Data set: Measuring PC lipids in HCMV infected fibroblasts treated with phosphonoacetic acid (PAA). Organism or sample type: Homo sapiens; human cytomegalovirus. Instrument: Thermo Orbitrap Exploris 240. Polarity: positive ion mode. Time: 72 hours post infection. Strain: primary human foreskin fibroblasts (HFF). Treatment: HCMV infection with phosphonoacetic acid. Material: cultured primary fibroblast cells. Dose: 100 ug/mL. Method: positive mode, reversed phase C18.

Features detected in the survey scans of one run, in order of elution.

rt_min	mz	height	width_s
8.63	780.5898	2.7e5	8
8.63	856.7353	1.4e5	4
8.63	686.5716	1.3e5	8
8.63	687.2014	9.9e4	23
8.63	696.6984	9.7e4	4
8.63	665.5842	9.4e4	5
8.63	446.8878	8.3e4	11
8.63	384.3472	6.8e4	9
8.65	722.6659	6.8e5	6
8.65	680.6187	6.4e5	7
8.65	643.5272	5.7e5	6
8.66	735.7332	3.7e5	9
8.66	721.7183	2.6e5	5
8.66	698.2547	2.4e5	6
8.66	603.5344	2.1e5	7
8.66	659.5012	1.7e5	6
8.66	693.6868	1.4e5	5
8.66	666.4631	9.3e4	6
8.66	656.6179	9.1e4	4
8.66	762.2175	8.8e4	11
8.66	803.5740	8.5e4	12
8.66	244.2271	7.8e4	10
8.68	656.5958	3.5e5	6
8.68	939.8335	2.3e5	5
8.68	615.5802	1.9e5	5
8.68	654.6783	1.7e5	9
8.68	876.6667	1.6e5	6
8.68	600.5558	1.6e5	7
8.68	820.7023	1.2e5	4
8.68	722.5983	9.9e4	4
8.68	925.8186	9.8e4	5
8.68	643.6070	9.5e4	5
8.68	310.3105	7.3e4	7
8.68	443.2196	6.7e4	10
8.69	746.6658	4.8e5	6
8.69	667.5270	4.5e5	6
8.69	730.6130	4.3e5	4
8.69	704.6187	4.2e5	5
8.69	874.6531	4.0e5	20
8.69	644.5612	3.1e5	5
8.69	565.5186	2.9e5	6
8.69	718.6339	2.8e5	5
8.69	732.6498	2.3e5	7
8.69	605.5114	1.9e5	5
8.69	716.6402	1.4e5	4
8.69	649.5162	1.3e5	5
8.69	642.6027	1.3e5	8
8.69	341.3050	7.4e4	10
8.69	625.3814	6.6e4	6
8.69	492.8837	6.3e4	19
8.71	784.6214	6.2e5	9
8.71	806.6038	2.4e5	8
8.71	672.6287	1.9e5	7
8.71	684.6502	1.8e5	10
8.71	683.5005	1.7e5	4
8.71	686.6080	1.5e5	7
8.71	813.5454	1.2e5	28
8.71	728.6558	1.1e5	4
8.71	700.6235	1.0e5	7
8.71	1194.8161	8.0e4	6
8.71	694.6110	7.2e4	4
8.71	394.3462	7.0e4	12
8.73	735.5724	8.9e4	9
8.73	640.2977	7.2e4	14
8.73	801.5698	7.2e4	7
8.73	424.8968	6.6e4	15
8.74	548.5036	4.0e5	5
8.74	835.6658	3.2e5	11
8.74	590.5504	1.7e5	4
8.74	850.6122	1.1e5	9
8.74	792.5661	9.8e4	36
8.74	880.6772	8.2e4	10
8.74	744.5537	7.3e4	5
8.76	875.6570	1.7e5	28
8.76	778.5535	1.5e5	48
8.76	312.3261	9.3e4	49
8.76	775.6074	6.8e4	7
8.76	906.2580	6.4e4	7
8.78	892.6795	4.7e5	15
8.78	1058.6335	1.1e5	8
8.78	453.3667	1.0e5	45
8.78	688.5873	1.0e5	10
8.78	631.5263	6.4e4	5
8.79	802.6321	4.8e5	10
8.79	706.6131	3.1e5	5
8.79	1109.6311	2.4e5	11
8.79	660.6305	2.0e5	4
8.79	778.5900	1.6e5	48
8.79	520.3996	9.4e4	26
8.79	967.6406	8.3e4	7
8.81	838.1834	1.9e5	5
8.81	836.6966	9.7e4	4
8.81	562.4019	9.5e4	12
8.81	918.6180	9.5e4	13
8.81	702.8635	8.9e4	9
8.81	814.5591	8.8e4	15
8.81	844.7252	8.5e4	6
8.81	1031.6154	8.0e4	7
8.81	847.6277	7.6e4	8
8.82	800.7333	5.7e5	5
8.82	758.6868	5.0e5	5
8.82	772.7022	3.1e5	5
8.82	681.6022	2.7e5	4
8.82	834.6375	2.5e5	6
8.82	853.6541	2.5e5	14
8.82	922.6581	2.3e5	12
8.82	896.6365	1.9e5	20
8.82	737.5696	1.6e5	7
8.82	780.5688	9.4e4	7
8.82	836.5417	7.3e4	11
8.84	716.6395	6.3e5	5
8.84	695.7012	6.0e5	4
8.84	681.6864	5.6e5	5
8.84	863.6976	4.0e5	12
8.84	826.6675	3.8e5	18
8.84	1034.8721	3.4e5	4
8.84	786.7180	2.9e5	4
8.84	850.6295	2.8e5	5
8.84	905.6689	1.9e5	12
8.84	824.6150	1.7e5	9
8.84	1075.7118	1.4e5	11
8.84	444.4046	1.3e5	7
8.84	999.6737	9.7e4	11
8.84	779.5566	8.1e4	16
8.84	577.4210	7.4e4	22
8.86	848.6948	2.3e5	5
8.86	826.7128	2.2e5	4
8.86	856.6782	1.7e5	14
8.86	779.5922	8.4e4	17
8.87	664.5875	3.2e5	6
8.87	642.5662	3.1e5	6
8.87	810.6365	2.3e5	6
8.87	684.6136	1.6e5	8
8.87	923.6606	1.3e5	8
8.87	423.3260	9.1e4	30
8.89	763.7282	3.8e5	6
8.89	806.5855	2.4e5	5
8.89	447.3468	9.8e4	59
8.90	900.6682	1.6e5	16
8.92	755.5021	5.7e5	5
8.92	712.6452	2.3e5	9
8.92	918.6945	2.0e5	19
8.92	546.4150	1.5e5	16
8.92	518.3838	1.1e5	17
8.92	526.4310	1.0e5	37
8.94	641.5825	6.9e5	5
8.94	597.5452	4.9e5	5
8.94	827.6708	2.2e5	21
8.94	677.4855	2.1e5	5
8.94	1004.8492	1.8e5	4
8.94	611.1847	1.4e5	59
8.94	628.5874	1.3e5	5
8.94	549.2409	1.2e5	37
8.94	251.1642	9.3e4	33
8.95	894.6942	3.7e5	31
8.95	852.6475	3.2e5	6
8.95	362.9262	1.5e5	30
8.95	560.4307	1.3e5	39
8.95	210.1852	8.9e4	14
8.95	590.4779	8.8e4	8
8.95	814.5564	6.2e4	9
8.97	606.6185	1.9e5	5
8.97	746.5696	1.3e5	10
8.97	603.5326	1.2e5	6
8.97	274.2740	9.0e4	25
8.97	784.5831	8.7e4	17
8.97	492.8835	8.5e4	27
8.98	664.5874	6.5e5	5
8.98	878.6654	2.2e5	5
8.98	720.6500	2.0e5	5
8.98	734.6649	1.8e5	5
8.98	744.5906	8.5e4	9
8.98	217.1072	7.4e4	4
9.00	724.6811	6.6e5	5
9.00	645.5427	6.5e5	6
9.00	682.6342	5.9e5	6
9.00	706.6346	3.6e5	5
9.00	748.6817	3.6e5	5
9.00	669.5428	3.2e5	5
9.00	668.6544	2.2e5	5
9.00	803.6709	2.0e5	19
9.00	443.2193	1.0e5	6
9.00	425.4464	9.4e4	17
9.00	1075.7136	9.3e4	19
9.00	804.6051	9.2e4	18
9.00	562.4018	8.4e4	22
9.00	424.8969	6.4e4	18
9.02	696.6501	3.7e5	8
9.02	775.7652	3.6e5	6
9.02	710.6652	3.0e5	5
9.02	696.6261	3.0e5	4
9.02	761.7491	2.1e5	4
9.02	661.5162	1.9e5	4
9.02	733.7180	1.6e5	4
9.02	339.2891	1.5e5	9
9.02	747.7341	1.5e5	5
9.02	718.6817	1.1e5	4
9.02	352.8976	1.0e5	9
9.02	699.2557	1.0e5	24
9.02	629.5509	8.4e4	12
9.02	238.1672	8.4e4	23
9.03	632.6340	6.6e5	5
9.03	656.6357	3.4e5	4
9.03	733.7546	2.6e5	4
9.03	895.6975	2.4e5	29
9.03	690.6036	1.6e5	7
9.05	802.6673	3.2e5	16
9.05	786.6367	2.4e5	8
9.05	605.5498	2.2e5	8
9.05	719.7386	1.7e5	5
9.05	882.6935	8.6e4	8
9.05	686.4394	8.1e4	13
9.05	640.6620	7.8e4	9
9.05	702.8639	7.5e4	16
9.05	774.6974	6.4e4	4
9.05	626.2821	6.2e4	14
9.05	851.6141	6.0e4	6
9.06	618.6182	6.6e5	5
9.06	840.7288	6.5e5	5
9.06	737.7493	5.0e5	6
9.06	723.7331	3.1e5	7
9.06	658.6105	2.7e5	5
9.06	709.7182	2.0e5	4
9.06	672.6262	1.9e5	4
9.06	941.8490	1.9e5	3
9.06	695.7018	1.5e5	4
9.06	249.1850	6.0e4	12
9.08	844.6787	6.2e5	16
9.08	829.7157	2.9e5	14
9.08	646.5765	1.2e5	6
9.08	651.5318	1.1e5	9
9.08	779.5566	1.0e5	15
9.08	873.6464	8.5e4	11
9.08	726.6931	8.2e4	9
9.08	1545.4325	7.6e4	4
9.08	779.5927	6.1e4	14
9.10	708.6280	1.5e5	7
9.10	201.2043	8.9e4	49
9.10	607.5660	7.7e4	5
9.10	706.5385	6.8e4	12
9.10	810.6323	6.2e4	4
9.10	838.5593	6.1e4	14
9.11	644.6334	2.8e5	5
9.11	812.6523	2.7e5	6
9.11	666.6030	2.4e5	9
9.11	763.7649	2.2e5	5
9.11	671.5585	1.5e5	6
9.11	829.6867	1.2e5	20
9.11	678.6028	9.3e4	4
9.11	225.2091	8.4e4	20
9.13	852.6832	2.8e5	20
9.13	750.6959	1.3e5	11
9.13	708.6504	1.1e5	6
9.13	685.6319	9.8e4	9
9.13	722.6659	6.2e4	8
9.13	700.2534	6.2e4	8
9.14	467.3828	6.4e4	13
9.16	593.5501	5.3e5	6
9.16	670.6345	5.0e5	5
9.16	628.5873	4.7e5	6
9.16	712.6813	4.5e5	5
9.16	633.5427	3.9e5	6
9.16	684.6503	3.0e5	7
9.16	828.6828	2.3e5	21
9.16	294.9388	1.7e5	26
9.16	488.8722	7.5e4	14
9.18	853.6871	1.9e5	23
9.18	446.8877	1.1e5	24
9.18	423.3260	1.0e5	13
9.18	649.5170	7.8e4	4
9.18	1028.6522	7.6e4	10
9.18	515.8912	7.0e4	17
9.19	684.6272	2.1e5	9
9.19	873.7040	6.8e4	11
9.21	642.5664	6.8e4	14
9.22	852.6457	3.1e5	8
9.22	577.4211	7.0e4	13
9.24	356.9093	7.9e4	13
9.24	221.1172	7.2e4	20
9.26	921.7137	3.7e5	18
9.26	878.6995	3.1e5	17
9.26	878.6620	1.5e5	6
9.26	566.8883	1.5e5	21
9.26	944.7102	1.3e5	14
9.26	610.6243	1.0e5	24
9.26	300.0721	8.2e4	19
9.26	512.4154	6.3e4	15
9.27	856.6788	5.4e5	6
9.27	896.7100	5.3e5	22
9.27	846.6797	1.4e5	18
9.27	467.4936	1.0e5	4
9.27	453.4781	7.8e4	14
9.27	251.1642	6.1e4	7
9.29	688.6005	6.9e5	4
9.29	1062.9035	6.6e5	5
9.29	1322.2642	4.6e5	4
9.29	765.7443	2.9e5	5
9.29	820.5210	1.8e5	66
9.29	1301.2848	1.4e5	4
9.29	654.3135	1.2e5	23
9.29	289.2097	1.1e5	42
9.29	520.4357	9.4e4	7
9.29	665.5694	9.3e4	21
9.29	444.4047	8.1e4	12
9.29	558.4521	7.5e4	5
9.29	379.9162	7.0e4	23
9.29	438.3786	6.8e4	15
9.29	304.2997	6.6e4	9
9.30	920.7099	5.5e5	16
9.30	808.6026	1.7e5	4
9.30	614.6227	1.7e5	4
9.30	531.4619	9.2e4	19
9.30	661.6168	8.2e4	10
9.30	213.2042	7.8e4	9
9.32	897.7131	2.8e5	24
9.32	338.2842	1.3e5	9
9.32	431.2376	1.2e5	22
9.32	318.2444	6.8e4	6
9.34	763.7646	4.9e5	7
9.34	698.6425	4.7e5	4
9.34	749.7496	3.7e5	4
9.35	843.7310	5.2e5	13
9.35	422.3266	9.1e4	15
9.35	239.2248	9.1e4	24
9.38	715.5466	4.4e5	6
9.38	1289.1045	4.2e5	3
9.38	919.5075	3.4e5	5
9.38	495.4136	3.3e5	7
9.38	656.6184	3.3e5	5
9.38	799.5915	2.9e5	5
9.38	799.5064	2.8e5	4
9.38	532.4357	2.7e5	8
9.38	724.6808	2.7e5	6
9.38	1055.4835	2.6e5	4
9.38	532.3994	2.2e5	11
9.38	216.1959	2.2e5	15
9.38	946.7246	2.1e5	10
9.38	481.3982	2.1e5	7
9.38	230.2114	1.9e5	8
9.38	202.1802	1.9e5	22
9.38	590.4773	1.8e5	6
9.38	506.4200	1.7e5	21
9.38	868.5097	1.5e5	4
9.38	240.2322	1.5e5	13
9.38	324.2468	1.2e5	17
9.38	564.4256	1.1e5	18
9.40	1032.8805	6.4e5	5
9.40	705.5161	5.3e5	5
9.40	732.5345	4.6e5	5
9.40	1408.1030	2.8e5	4
9.40	425.4464	1.7e5	8
9.40	884.7100	1.4e5	13
9.40	439.4622	1.4e5	13
9.40	562.4467	1.2e5	14
9.40	520.3996	1.0e5	16
9.40	220.2060	9.5e4	7
9.42	436.3252	3.1e5	10
9.42	871.6480	2.4e5	11
9.42	822.6730	2.3e5	15
9.42	248.0256	1.7e5	8
9.42	512.4153	1.2e5	6
9.43	634.6495	5.6e5	5
9.43	721.7538	1.7e5	4
9.43	735.7698	1.6e5	4
9.43	458.4201	1.6e5	15
9.43	854.6990	1.5e5	15
9.43	610.6240	1.0e5	9
9.45	652.6587	5.3e5	4
9.45	610.1840	1.8e5	145
9.45	850.6104	8.1e4	24
9.47	874.6534	8.9e4	23
9.47	845.6817	8.2e4	5
9.47	668.6187	8.0e4	6
9.48	660.6651	2.4e5	4
9.48	367.3359	1.6e5	6
9.48	895.6962	9.3e4	15
9.48	258.2701	6.6e4	14
9.50	820.5211	1.7e5	9
9.50	751.7646	1.0e5	6
9.50	906.2593	7.9e4	13
9.50	855.7032	6.8e4	14
9.51	646.6493	1.6e5	6
9.51	385.3468	1.2e5	7
9.51	685.4355	1.2e5	44
9.51	1056.7362	6.6e4	5
9.51	737.7496	6.5e4	6
9.53	664.6600	4.0e5	5
9.53	830.6993	2.3e5	20
9.53	765.7803	1.8e5	7
9.53	694.6343	1.0e5	9
9.53	213.2043	6.7e4	14
9.55	804.6840	7.6e4	13
9.55	217.1071	7.3e4	34
9.55	864.6261	7.1e4	9
9.55	597.6123	7.1e4	7
9.56	453.3668	8.6e4	15
9.56	746.5676	7.7e4	9
9.56	881.7177	7.7e4	16
9.58	762.5923	8.3e4	8
9.58	394.3465	8.1e4	9
